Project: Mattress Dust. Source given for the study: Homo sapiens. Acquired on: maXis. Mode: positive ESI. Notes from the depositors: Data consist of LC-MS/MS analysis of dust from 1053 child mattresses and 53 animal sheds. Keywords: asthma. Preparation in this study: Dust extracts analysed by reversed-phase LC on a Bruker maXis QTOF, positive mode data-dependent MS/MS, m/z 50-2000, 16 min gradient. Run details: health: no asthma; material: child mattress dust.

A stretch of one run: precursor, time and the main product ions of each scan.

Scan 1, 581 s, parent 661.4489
BEGIN PEAKS
mz 661.450 intensity 999
mz 336.207 intensity 11
END PEAKS

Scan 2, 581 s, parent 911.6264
BEGIN PEAKS
mz 911.629 intensity 999
mz 133.087 intensity 35
END PEAKS

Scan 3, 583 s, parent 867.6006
BEGIN PEAKS
mz 867.601 intensity 999
mz 457.332 intensity 10
END PEAKS

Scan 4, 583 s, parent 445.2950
BEGIN PEAKS
mz 445.294 intensity 999
END PEAKS

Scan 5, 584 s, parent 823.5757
BEGIN PEAKS
mz 823.577 intensity 999
mz 819.617 intensity 6
END PEAKS

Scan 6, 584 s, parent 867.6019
BEGIN PEAKS
mz 867.601 intensity 999
mz 867.480 intensity 34
END PEAKS

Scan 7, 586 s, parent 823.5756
BEGIN PEAKS
mz 823.575 intensity 999
mz 184.074 intensity 6
mz 133.086 intensity 6
mz 177.112 intensity 6
END PEAKS

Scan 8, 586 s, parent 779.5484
BEGIN PEAKS
mz 779.550 intensity 999
mz 184.073 intensity 7
END PEAKS

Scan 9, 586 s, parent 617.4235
BEGIN PEAKS
mz 617.423 intensity 999
END PEAKS

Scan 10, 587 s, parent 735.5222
BEGIN PEAKS
mz 735.523 intensity 999
mz 735.396 intensity 63
END PEAKS

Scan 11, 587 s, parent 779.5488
BEGIN PEAKS
mz 779.549 intensity 999
mz 779.422 intensity 10
END PEAKS

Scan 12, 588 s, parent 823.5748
BEGIN PEAKS
mz 823.573 intensity 999
END PEAKS

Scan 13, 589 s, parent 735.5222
BEGIN PEAKS
mz 735.522 intensity 999
mz 735.380 intensity 6
END PEAKS

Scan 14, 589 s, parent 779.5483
BEGIN PEAKS
mz 779.548 intensity 999
mz 779.418 intensity 8
END PEAKS

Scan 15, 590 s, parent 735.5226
BEGIN PEAKS
mz 735.523 intensity 999
END PEAKS

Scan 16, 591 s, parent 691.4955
BEGIN PEAKS
mz 691.497 intensity 999
mz 691.362 intensity 5
END PEAKS

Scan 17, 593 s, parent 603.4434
BEGIN PEAKS
mz 603.444 intensity 999
END PEAKS

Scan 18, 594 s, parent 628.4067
BEGIN PEAKS
mz 628.406 intensity 999
mz 283.263 intensity 129
mz 133.086 intensity 84
mz 377.215 intensity 63
mz 144.079 intensity 61
mz 284.263 intensity 59
mz 166.090 intensity 45
mz 177.110 intensity 37
mz 221.138 intensity 35
END PEAKS

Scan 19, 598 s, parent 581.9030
BEGIN PEAKS
mz 133.085 intensity 999
mz 177.110 intensity 630
mz 377.215 intensity 589
mz 283.262 intensity 580
mz 569.320 intensity 452
mz 333.188 intensity 440
END PEAKS

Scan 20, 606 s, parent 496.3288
BEGIN PEAKS
mz 496.328 intensity 999
mz 133.085 intensity 66
mz 177.112 intensity 39
END PEAKS

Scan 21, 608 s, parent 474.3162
BEGIN PEAKS
mz 474.315 intensity 999
mz 471.364 intensity 990
mz 472.369 intensity 783
mz 251.046 intensity 104
mz 177.111 intensity 83
END PEAKS

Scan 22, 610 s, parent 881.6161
BEGIN PEAKS
mz 881.617 intensity 999
END PEAKS

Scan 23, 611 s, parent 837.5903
BEGIN PEAKS
mz 837.589 intensity 999
mz 133.084 intensity 15
END PEAKS

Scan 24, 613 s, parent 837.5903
BEGIN PEAKS
mz 837.591 intensity 999
END PEAKS

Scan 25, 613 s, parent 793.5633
BEGIN PEAKS
mz 793.564 intensity 999
END PEAKS

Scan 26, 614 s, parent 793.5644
BEGIN PEAKS
mz 793.564 intensity 999
mz 791.554 intensity 11
mz 184.075 intensity 8
END PEAKS

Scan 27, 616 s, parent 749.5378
BEGIN PEAKS
mz 749.539 intensity 999
mz 749.413 intensity 14
END PEAKS

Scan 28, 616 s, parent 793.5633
BEGIN PEAKS
mz 793.565 intensity 999
mz 792.547 intensity 50
END PEAKS

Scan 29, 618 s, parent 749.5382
BEGIN PEAKS
mz 749.539 intensity 999
mz 747.494 intensity 16
END PEAKS

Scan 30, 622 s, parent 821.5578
BEGIN PEAKS
mz 821.559 intensity 999
mz 819.578 intensity 56
END PEAKS

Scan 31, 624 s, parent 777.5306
BEGIN PEAKS
mz 777.531 intensity 999
mz 775.554 intensity 69
END PEAKS

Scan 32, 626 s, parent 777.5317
BEGIN PEAKS
mz 777.532 intensity 999
mz 775.549 intensity 48
END PEAKS

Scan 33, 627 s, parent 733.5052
BEGIN PEAKS
mz 733.506 intensity 999
mz 731.527 intensity 69
END PEAKS

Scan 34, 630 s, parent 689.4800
BEGIN PEAKS
mz 689.481 intensity 999
mz 687.502 intensity 55
END PEAKS

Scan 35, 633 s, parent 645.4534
BEGIN PEAKS
mz 645.454 intensity 999
mz 643.466 intensity 27
END PEAKS

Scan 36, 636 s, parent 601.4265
BEGIN PEAKS
mz 601.427 intensity 999
END PEAKS

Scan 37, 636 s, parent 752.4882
BEGIN PEAKS
mz 752.489 intensity 999
mz 166.088 intensity 66
mz 177.112 intensity 56
mz 144.078 intensity 49
mz 133.085 intensity 49
mz 377.214 intensity 43
END PEAKS

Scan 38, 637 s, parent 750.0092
BEGIN PEAKS
mz 133.085 intensity 999
mz 166.091 intensity 759
mz 177.112 intensity 543
mz 254.141 intensity 519
mz 144.076 intensity 413
END PEAKS

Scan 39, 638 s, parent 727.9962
BEGIN PEAKS
mz 144.077 intensity 999
mz 177.111 intensity 814
mz 166.091 intensity 700
mz 133.085 intensity 540
mz 188.103 intensity 341
mz 221.139 intensity 324
mz 421.237 intensity 292
mz 333.190 intensity 243
END PEAKS

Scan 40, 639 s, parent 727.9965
BEGIN PEAKS
mz 166.089 intensity 999
mz 177.112 intensity 905
mz 144.075 intensity 682
mz 133.087 intensity 623
mz 188.101 intensity 501
mz 421.240 intensity 456
mz 437.235 intensity 421
mz 377.209 intensity 393
END PEAKS

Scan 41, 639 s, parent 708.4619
BEGIN PEAKS
mz 708.461 intensity 999
mz 133.084 intensity 61
mz 144.077 intensity 50
mz 333.183 intensity 37
mz 177.112 intensity 32
mz 166.089 intensity 31
mz 210.113 intensity 30
mz 221.137 intensity 26
END PEAKS

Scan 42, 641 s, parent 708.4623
BEGIN PEAKS
mz 708.461 intensity 999
mz 144.076 intensity 55
mz 133.086 intensity 43
mz 166.088 intensity 42
mz 377.213 intensity 26
END PEAKS

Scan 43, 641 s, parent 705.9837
BEGIN PEAKS
mz 144.076 intensity 999
mz 133.086 intensity 772
mz 166.088 intensity 668
mz 703.495 intensity 517
mz 333.184 intensity 425
mz 188.104 intensity 411
mz 177.111 intensity 380
mz 210.114 intensity 366
mz 221.138 intensity 272
END PEAKS

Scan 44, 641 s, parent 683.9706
BEGIN PEAKS
mz 177.112 intensity 999
mz 133.086 intensity 995
mz 144.075 intensity 783
mz 166.088 intensity 600
mz 188.099 intensity 546
mz 232.126 intensity 334
mz 377.211 intensity 317
mz 333.184 intensity 283
mz 210.116 intensity 279
mz 421.240 intensity 252
END PEAKS

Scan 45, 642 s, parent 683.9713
BEGIN PEAKS
mz 133.085 intensity 999
mz 177.112 intensity 564
mz 188.102 intensity 540
mz 144.078 intensity 454
mz 377.213 intensity 435
mz 166.091 intensity 433
mz 210.116 intensity 391
mz 421.246 intensity 250
mz 333.189 intensity 233
mz 221.135 intensity 231
mz 232.125 intensity 221
mz 124.081 intensity 207
mz 254.147 intensity 194
mz 657.357 intensity 190
END PEAKS

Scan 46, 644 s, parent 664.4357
BEGIN PEAKS
mz 664.436 intensity 999
mz 144.076 intensity 79
mz 133.085 intensity 42
mz 311.293 intensity 40
mz 166.089 intensity 32
mz 177.112 intensity 27
mz 210.113 intensity 23
mz 333.183 intensity 20
mz 377.211 intensity 19
mz 221.139 intensity 16
mz 421.241 intensity 16
mz 188.103 intensity 15
mz 657.362 intensity 14
mz 232.128 intensity 14
mz 419.226 intensity 13
END PEAKS

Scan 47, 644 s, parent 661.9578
BEGIN PEAKS
mz 133.085 intensity 999
mz 177.112 intensity 887
mz 166.090 intensity 762
mz 144.076 intensity 733
mz 188.105 intensity 715
mz 659.465 intensity 705
mz 221.139 intensity 444
mz 377.214 intensity 444
mz 333.188 intensity 320
mz 421.242 intensity 306
mz 311.296 intensity 270
mz 613.336 intensity 263
mz 309.185 intensity 225
mz 232.128 intensity 218
mz 507.286 intensity 196
mz 155.101 intensity 180
END PEAKS

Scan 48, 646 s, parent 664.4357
BEGIN PEAKS
mz 664.437 intensity 999
mz 311.291 intensity 107
mz 166.089 intensity 57
mz 144.076 intensity 41
mz 377.217 intensity 38
mz 221.140 intensity 35
END PEAKS

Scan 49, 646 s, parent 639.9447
BEGIN PEAKS
mz 177.113 intensity 999
mz 166.089 intensity 808
mz 133.086 intensity 799
mz 144.077 intensity 702
mz 188.103 intensity 430
mz 221.141 intensity 426
mz 377.214 intensity 348
mz 333.188 intensity 317
mz 421.242 intensity 306
mz 311.292 intensity 255
mz 375.195 intensity 226
mz 485.339 intensity 190
mz 507.275 intensity 169
mz 614.345 intensity 169
mz 210.115 intensity 168
mz 499.365 intensity 159
mz 419.226 intensity 158
END PEAKS

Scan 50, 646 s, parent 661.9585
BEGIN PEAKS
mz 133.086 intensity 999
mz 166.089 intensity 946
mz 659.471 intensity 890
mz 221.141 intensity 676
mz 177.114 intensity 627
mz 377.217 intensity 623
mz 144.076 intensity 591
mz 188.104 intensity 554
mz 210.114 intensity 437
END PEAKS

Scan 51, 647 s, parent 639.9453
BEGIN PEAKS
mz 177.111 intensity 999
mz 133.087 intensity 929
mz 166.089 intensity 713
mz 144.076 intensity 669
mz 377.212 intensity 640
mz 221.139 intensity 626
mz 499.358 intensity 621
mz 333.188 intensity 544
mz 283.268 intensity 522
mz 232.128 intensity 402
mz 421.237 intensity 400
mz 188.104 intensity 380
mz 378.212 intensity 260
END PEAKS

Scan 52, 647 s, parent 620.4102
BEGIN PEAKS
mz 620.410 intensity 999
mz 177.111 intensity 38
mz 144.077 intensity 37
mz 377.209 intensity 27
mz 133.087 intensity 25
mz 166.090 intensity 23
mz 421.241 intensity 22
mz 188.102 intensity 21
mz 221.143 intensity 16
mz 507.279 intensity 16
END PEAKS

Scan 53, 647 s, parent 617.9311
BEGIN PEAKS
mz 133.086 intensity 999
mz 177.112 intensity 938
mz 144.075 intensity 702
mz 615.442 intensity 699
mz 166.090 intensity 573
mz 377.214 intensity 472
mz 421.241 intensity 406
mz 333.187 intensity 379
mz 221.139 intensity 340
mz 188.103 intensity 329
mz 210.119 intensity 295
mz 513.375 intensity 232
mz 613.344 intensity 223
mz 178.115 intensity 205
mz 471.327 intensity 198
mz 287.144 intensity 189
END PEAKS

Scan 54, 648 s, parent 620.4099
BEGIN PEAKS
mz 620.411 intensity 999
mz 144.076 intensity 62
mz 166.089 intensity 46
mz 133.086 intensity 41
mz 177.113 intensity 35
mz 377.213 intensity 23
mz 485.379 intensity 20
mz 613.342 intensity 18
mz 188.101 intensity 18
mz 221.138 intensity 17
mz 333.187 intensity 16
mz 469.349 intensity 13
mz 614.357 intensity 13
mz 289.162 intensity 11
mz 441.355 intensity 10
mz 117.090 intensity 10
mz 569.315 intensity 9
mz 376.198 intensity 9
END PEAKS

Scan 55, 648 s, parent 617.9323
BEGIN PEAKS
mz 177.112 intensity 999
mz 133.086 intensity 631
mz 166.088 intensity 568
mz 144.075 intensity 536
mz 613.343 intensity 309
mz 377.214 intensity 306
mz 421.242 intensity 256
mz 333.187 intensity 249
mz 188.102 intensity 246
mz 210.119 intensity 223
mz 221.137 intensity 216
mz 331.175 intensity 214
END PEAKS

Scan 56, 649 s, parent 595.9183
BEGIN PEAKS
mz 133.086 intensity 999
mz 177.111 intensity 919
mz 144.075 intensity 642
mz 333.190 intensity 481
mz 166.089 intensity 474
mz 210.116 intensity 318
mz 569.315 intensity 299
mz 289.161 intensity 296
mz 188.102 intensity 287
mz 377.218 intensity 285
mz 221.138 intensity 282
END PEAKS

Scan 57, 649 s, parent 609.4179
BEGIN PEAKS
mz 487.359 intensity 999
mz 488.363 intensity 408
mz 607.292 intensity 287
mz 607.381 intensity 275
mz 547.271 intensity 95
mz 489.366 intensity 92
mz 485.385 intensity 77
mz 548.270 intensity 66
mz 429.320 intensity 48
END PEAKS

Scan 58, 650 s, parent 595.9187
BEGIN PEAKS
mz 144.077 intensity 999
mz 133.085 intensity 834
mz 177.111 intensity 698
mz 221.137 intensity 535
mz 166.089 intensity 468
mz 377.217 intensity 403
mz 333.189 intensity 359
mz 421.238 intensity 359
mz 188.100 intensity 344
mz 569.315 intensity 280
mz 122.063 intensity 237
mz 420.234 intensity 229
mz 289.165 intensity 202
mz 413.282 intensity 201
mz 178.114 intensity 197
mz 210.117 intensity 194
mz 419.227 intensity 176
mz 117.089 intensity 161
END PEAKS

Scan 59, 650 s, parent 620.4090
BEGIN PEAKS
mz 620.410 intensity 999
mz 485.380 intensity 148
mz 133.086 intensity 83
mz 166.088 intensity 70
mz 144.076 intensity 43
mz 177.112 intensity 40
mz 349.185 intensity 38
END PEAKS

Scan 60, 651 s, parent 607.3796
BEGIN PEAKS
mz 487.359 intensity 999
mz 607.379 intensity 358
mz 488.362 intensity 275
mz 529.406 intensity 73
mz 547.268 intensity 66
mz 489.368 intensity 66
mz 429.322 intensity 63
mz 485.380 intensity 58
mz 177.115 intensity 46
END PEAKS
